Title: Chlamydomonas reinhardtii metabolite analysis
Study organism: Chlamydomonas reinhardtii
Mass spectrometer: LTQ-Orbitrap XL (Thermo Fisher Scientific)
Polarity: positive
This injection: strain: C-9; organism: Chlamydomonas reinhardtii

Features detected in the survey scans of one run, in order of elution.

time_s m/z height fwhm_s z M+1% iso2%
658 962.2748 1.5e5 12 1 29 -
658 243.1338 1.4e5 20 - - -
658 274.1760 1.2e5 44 - - -
658 284.1233 1.1e5 12 - - -
658 1686.5213 8.6e4 12 3 176 -
658 346.1971 8.1e4 23 - - -
658 284.1607 7.7e4 14 - - -
658 245.1607 7.7e4 17 - - -
658 1319.4037 7.6e4 12 - - -
658 1875.9164 7.0e4 12 1 85 -
658 470.1280 6.8e4 15 - - -
658 227.1390 6.7e4 23 - - -
658 1970.6129 5.7e4 12 - - -
658 444.6180 5.4e4 12 - - -
658 245.1496 5.1e4 20 - - -
658 753.2201 5.0e4 12 - - -
658 284.1676 4.9e4 12 - - -
658 284.1400 4.8e4 12 - - -
658 284.0515 4.0e4 12 - - -
658 396.0912 3.9e4 10 - - -
658 358.1971 3.5e4 23 - - -
658 324.1552 3.4e4 15 - - -
661 153.0537 1.8e5 15 - - -
661 1036.3119 1.8e5 12 1 36 -
661 168.0655 1.6e5 17 - - -
661 1699.5574 1.5e5 12 1 101 39
661 1133.8752 1.5e5 10 - - -
661 589.1725 1.3e5 19 - - -
661 1274.9198 1.3e5 10 2 124 -
661 1384.7877 1.3e5 20 1 99 42
661 1235.0520 1.1e5 12 2 123 -
661 1416.9673 1.1e5 10 - - -
661 150.0536 9.7e4 24 - - -
661 1876.5857 8.3e4 12 - - -
661 1155.3558 7.3e4 17 1 49 -
661 1983.6519 6.6e4 10 - - -
661 1558.0125 6.4e4 10 - - -
661 1152.3485 5.9e4 14 - - -
661 152.0512 5.2e4 22 - - -
661 1970.2802 4.7e4 15 - - -
